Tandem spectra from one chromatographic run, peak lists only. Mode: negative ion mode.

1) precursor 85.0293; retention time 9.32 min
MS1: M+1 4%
85.0293(100)

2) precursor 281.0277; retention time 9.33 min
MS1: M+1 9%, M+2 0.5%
85.0293(72)
129.0195(100)
151.0014(3)

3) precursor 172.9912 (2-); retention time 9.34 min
59.0133(1)
79.9570(4)
93.0346(1)
109.0296(1)
111.0816(1)
172.9915(100)

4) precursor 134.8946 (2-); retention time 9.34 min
134.8655(100)
134.8947(38)

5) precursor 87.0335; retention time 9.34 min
58.9955(1)
85.0330(1)
87.0336(100)
87.0361(17)

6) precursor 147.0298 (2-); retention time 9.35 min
57.0340(3)
61.9878(5)
73.0291(48)
85.0293(100)
99.0088(11)
103.0401(22)
117.0194(41)
129.0195(61)
147.0301(77)

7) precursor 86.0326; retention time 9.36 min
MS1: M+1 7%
86.0327(100)

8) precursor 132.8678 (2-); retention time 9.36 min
75.0084(1)
87.0450(1)
132.8680(100)

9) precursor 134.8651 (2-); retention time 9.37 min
134.8655(100)
134.8947(33)

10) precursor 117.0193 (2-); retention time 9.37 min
59.0133(20)
71.0498(3)
73.0291(100)
87.0451(4)
99.0088(4)
99.9258(67)
117.0194(17)

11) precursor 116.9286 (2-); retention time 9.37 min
59.0133(3)
71.0498(1)
73.0292(18)
99.0087(1)
99.9258(12)
116.9286(100)

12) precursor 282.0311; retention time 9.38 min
85.0293(84)
86.0327(52)
129.0195(100)
130.0228(96)
151.0013(2)
152.0048(2)

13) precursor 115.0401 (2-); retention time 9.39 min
69.0342(21)
71.0135(88)
71.0499(41)
97.0294(5)
97.9313(6)
113.0244(4)
115.0401(100)

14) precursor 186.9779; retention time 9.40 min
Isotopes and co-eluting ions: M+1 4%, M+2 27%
85.0293(78)
125.0972(5)
129.0195(100)

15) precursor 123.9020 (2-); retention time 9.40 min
79.9571(1)
123.9021(100)

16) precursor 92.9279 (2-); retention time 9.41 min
91.6336(1)
92.9280(100)
93.0345(12)

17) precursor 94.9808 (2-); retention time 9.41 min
76.9697(1)
79.9571(30)
94.9808(100)

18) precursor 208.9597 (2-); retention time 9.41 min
85.0293(8)
92.9280(6)
141.9804(23)
142.9881(4)
151.0014(100)
182.9809(8)
208.9603(3)

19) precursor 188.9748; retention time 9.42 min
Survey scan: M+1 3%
85.0293(78)
129.0195(100)
131.0235(2)
131.0350(4)

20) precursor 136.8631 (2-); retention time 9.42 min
64.9698(1)
79.9571(3)
93.0346(3)
93.0458(1)
136.8629(100)

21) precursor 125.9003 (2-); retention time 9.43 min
56.9799(2)
57.9752(1)
125.8999(100)

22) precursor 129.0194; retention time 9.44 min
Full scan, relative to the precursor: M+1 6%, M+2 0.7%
85.0293(100)
129.0195(10)

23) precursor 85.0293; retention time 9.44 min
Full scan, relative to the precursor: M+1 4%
85.0293(100)

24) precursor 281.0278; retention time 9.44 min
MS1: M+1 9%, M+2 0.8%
85.0293(72)
129.0195(100)
151.0014(3)

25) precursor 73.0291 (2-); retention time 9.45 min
55.0183(13)
73.0291(100)

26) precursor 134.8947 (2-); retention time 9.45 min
134.8655(100)
134.8947(31)

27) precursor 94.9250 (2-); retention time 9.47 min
76.9698(3)
79.9571(100)
94.9251(72)

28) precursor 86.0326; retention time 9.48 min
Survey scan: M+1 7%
75.9556(1)
86.0327(100)

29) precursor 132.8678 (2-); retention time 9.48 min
75.0084(1)
132.8680(100)

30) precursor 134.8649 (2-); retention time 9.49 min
134.8655(100)
134.8947(30)

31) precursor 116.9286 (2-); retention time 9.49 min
59.0133(5)
71.0499(1)
73.0291(18)
87.0450(2)
99.0089(1)
99.9258(11)
116.9286(100)

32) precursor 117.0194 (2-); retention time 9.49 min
59.0133(27)
71.0499(6)
73.0292(100)
87.0450(11)
99.0089(4)
99.9259(65)
117.0194(17)

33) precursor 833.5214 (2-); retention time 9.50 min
78.9588(28)
96.9696(8)
152.9960(38)
223.0016(18)
241.0121(74)
253.2174(97)
255.2331(26)
259.0226(9)
279.2330(25)
281.2487(100)
297.0383(8)
315.0488(4)
417.2419(6)
579.2963(4)

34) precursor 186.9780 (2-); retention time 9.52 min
85.0293(76)
125.0973(3)
129.0195(100)

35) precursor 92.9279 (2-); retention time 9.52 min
92.9280(100)
93.0345(5)

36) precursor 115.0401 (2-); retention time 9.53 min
69.0342(19)
71.0135(44)
71.0499(41)
97.0295(6)
97.9314(2)
113.0245(3)
115.0401(100)

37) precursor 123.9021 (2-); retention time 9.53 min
79.9571(1)
123.9022(100)

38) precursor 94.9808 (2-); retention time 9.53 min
76.9696(1)
79.9571(33)
94.9808(100)

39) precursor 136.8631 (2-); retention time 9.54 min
64.9698(1)
79.9571(3)
93.0345(1)
136.8629(100)

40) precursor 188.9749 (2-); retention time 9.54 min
85.0293(79)
129.0195(100)
131.0350(4)

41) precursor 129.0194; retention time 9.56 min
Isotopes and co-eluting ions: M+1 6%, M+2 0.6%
85.0293(100)
129.0195(10)

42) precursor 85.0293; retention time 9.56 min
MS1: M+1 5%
85.0294(100)

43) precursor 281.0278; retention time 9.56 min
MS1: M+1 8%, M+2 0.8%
85.0293(73)
129.0195(100)
151.0014(3)

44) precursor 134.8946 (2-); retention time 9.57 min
134.8655(100)
134.8947(31)

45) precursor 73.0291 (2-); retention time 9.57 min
55.0183(12)
73.0292(100)

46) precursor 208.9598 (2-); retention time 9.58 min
85.0293(7)
92.9280(18)
125.0222(2)
141.9804(22)
142.9884(4)
151.0014(100)
182.9808(8)
208.9602(2)

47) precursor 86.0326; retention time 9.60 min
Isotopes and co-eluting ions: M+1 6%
53.9856(1)
55.0861(1)
86.0327(100)

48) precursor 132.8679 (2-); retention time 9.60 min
75.0084(1)
132.8680(100)

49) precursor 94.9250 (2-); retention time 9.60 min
79.9571(42)
94.9251(100)

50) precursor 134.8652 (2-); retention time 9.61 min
134.8655(100)
134.8947(32)

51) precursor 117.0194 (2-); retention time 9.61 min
59.0133(33)
71.0498(9)
73.0291(100)
87.0449(7)
99.0088(7)
99.9258(32)
117.0194(22)

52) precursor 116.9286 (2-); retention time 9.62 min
59.0133(13)
71.0499(3)
73.0292(40)
87.0451(2)
99.0088(2)
99.9259(12)
116.9287(100)

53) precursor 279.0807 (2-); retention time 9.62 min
91.0552(10)
97.0407(40)
109.0408(32)
110.0486(44)
118.0663(7)
147.0453(23)
160.0770(18)
164.0719(100)
172.0770(12)
189.1035(51)
201.1036(65)
233.0933(70)
245.0932(75)
279.0811(10)

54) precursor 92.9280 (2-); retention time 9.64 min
92.9280(100)
93.0346(4)

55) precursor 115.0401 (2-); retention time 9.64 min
69.0342(17)
71.0135(28)
71.0499(35)
97.0295(9)
113.0246(3)
115.0402(100)

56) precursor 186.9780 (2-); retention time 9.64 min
85.0293(79)
125.0973(4)
129.0195(100)

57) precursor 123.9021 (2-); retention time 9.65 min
79.9572(1)
123.9022(100)

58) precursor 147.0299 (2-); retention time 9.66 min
57.0340(3)
61.9879(11)
73.0292(43)
85.0293(100)
91.6343(5)
99.0088(11)
103.0401(20)
117.0194(38)
129.0195(60)
147.0301(74)

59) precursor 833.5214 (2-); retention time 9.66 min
78.9588(31)
96.9696(8)
152.9960(38)
223.0015(18)
241.0121(79)
253.2174(98)
255.2331(29)
259.0223(8)
279.2331(32)
281.2487(100)
297.0383(8)
315.0486(5)
417.2419(5)
579.2952(4)

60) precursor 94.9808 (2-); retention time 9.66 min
76.9698(1)
79.9571(30)
94.9808(100)

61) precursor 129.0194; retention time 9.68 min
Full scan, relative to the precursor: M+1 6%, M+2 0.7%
85.0293(100)
129.0195(10)

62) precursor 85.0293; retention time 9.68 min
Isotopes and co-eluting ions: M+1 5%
75.9495(1)
85.0293(100)

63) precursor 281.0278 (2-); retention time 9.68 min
85.0293(72)
129.0195(100)
151.0014(3)

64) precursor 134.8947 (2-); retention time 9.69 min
99.9258(2)
134.8947(100)

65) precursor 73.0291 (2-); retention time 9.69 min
55.0183(11)
73.0292(100)

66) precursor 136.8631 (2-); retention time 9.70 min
79.9571(2)
93.0345(1)
136.8629(100)

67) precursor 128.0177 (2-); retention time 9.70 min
57.9751(73)
58.9955(13)
74.9906(5)
84.0453(7)
84.9990(4)
85.0293(44)
86.0068(26)
94.0298(3)
101.0067(100)
128.0177(91)

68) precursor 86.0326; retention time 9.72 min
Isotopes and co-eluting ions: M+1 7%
50.0028(1)
57.9751(1)
67.9038(1)
74.0054(1)
79.0042(1)
81.0858(1)
86.0327(100)

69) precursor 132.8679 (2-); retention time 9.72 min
75.0085(1)
132.8680(100)

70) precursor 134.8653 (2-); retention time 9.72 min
134.8655(100)
134.8947(33)

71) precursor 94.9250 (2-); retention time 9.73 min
76.9697(2)
79.9571(63)
94.9251(100)

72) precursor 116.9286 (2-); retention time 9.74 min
59.0133(54)
71.0499(5)
73.0292(100)
99.0088(10)
99.9258(11)
116.9286(88)

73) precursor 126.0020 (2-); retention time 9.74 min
50.0029(5)
56.9799(100)
57.9752(46)
83.9912(38)
126.0020(27)

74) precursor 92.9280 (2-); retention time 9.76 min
92.9280(100)
93.0346(9)

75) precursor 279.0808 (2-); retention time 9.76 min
91.0552(9)
97.0407(41)
109.0408(29)
110.0486(42)
118.0663(7)
147.0454(22)
160.0769(19)
164.0719(100)
172.0770(11)
189.1035(53)
201.1036(68)
233.0933(72)
245.0932(68)
279.0810(9)

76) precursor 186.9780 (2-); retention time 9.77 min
85.0294(79)
125.0973(3)
129.0195(100)

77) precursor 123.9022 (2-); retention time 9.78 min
79.9572(1)
123.9022(100)

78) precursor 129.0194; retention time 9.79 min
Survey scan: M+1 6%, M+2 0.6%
85.0293(100)
129.0195(11)

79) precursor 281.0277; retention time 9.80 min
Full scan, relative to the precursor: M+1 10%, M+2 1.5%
85.0293(74)
129.0195(100)
151.0014(3)

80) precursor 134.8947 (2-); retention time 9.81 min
134.8655(100)
134.8947(37)

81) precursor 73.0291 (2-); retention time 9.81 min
55.0183(8)
73.0292(100)

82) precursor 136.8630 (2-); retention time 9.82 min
79.9571(2)
93.0345(2)
136.8629(100)

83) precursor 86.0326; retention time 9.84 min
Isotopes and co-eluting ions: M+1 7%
57.9751(1)
58.9956(1)
86.0327(100)

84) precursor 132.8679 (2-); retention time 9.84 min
75.0084(1)
132.8680(100)

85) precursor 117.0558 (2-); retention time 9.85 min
59.0133(29)
71.0499(3)
73.0292(100)
99.0088(10)
99.9259(4)
117.0558(15)

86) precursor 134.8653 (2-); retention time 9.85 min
134.8655(100)
134.8947(43)

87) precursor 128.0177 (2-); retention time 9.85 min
57.9751(78)
58.9757(3)
58.9955(15)
74.9907(5)
84.0453(8)
84.9990(4)
85.0293(47)
86.0068(27)
87.9987(3)
94.0298(4)
101.0067(100)
128.0177(93)

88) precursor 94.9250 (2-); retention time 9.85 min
76.9697(2)
79.9571(48)
91.6332(1)
94.9251(100)

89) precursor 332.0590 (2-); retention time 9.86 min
63.8385(73)
65.0861(75)
97.8661(67)
100.1409(72)
121.7669(84)
134.0473(100)
143.5359(76)
170.7782(68)
183.2151(77)
263.8734(72)
294.1802(88)
298.4889(87)
314.9725(72)
346.4053(78)

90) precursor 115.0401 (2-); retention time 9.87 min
69.0342(23)
71.0135(27)
71.0499(34)
85.0294(1)
97.0296(7)
113.0246(4)
115.0401(100)

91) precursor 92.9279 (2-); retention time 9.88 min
92.9280(100)
93.0345(6)

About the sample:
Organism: Mus musculus
Acquired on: Thermo Exactive Plus Orbitrap
Preparation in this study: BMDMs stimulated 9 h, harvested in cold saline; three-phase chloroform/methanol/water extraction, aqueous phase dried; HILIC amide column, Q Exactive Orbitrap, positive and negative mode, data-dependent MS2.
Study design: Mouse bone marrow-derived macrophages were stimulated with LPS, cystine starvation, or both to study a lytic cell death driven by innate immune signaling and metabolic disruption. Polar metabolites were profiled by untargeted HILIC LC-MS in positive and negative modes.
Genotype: wild type
Treatment: LPS
Method: HILIC, negative mode
Material: bone marrow-derived macrophages
Time: 9 h
Data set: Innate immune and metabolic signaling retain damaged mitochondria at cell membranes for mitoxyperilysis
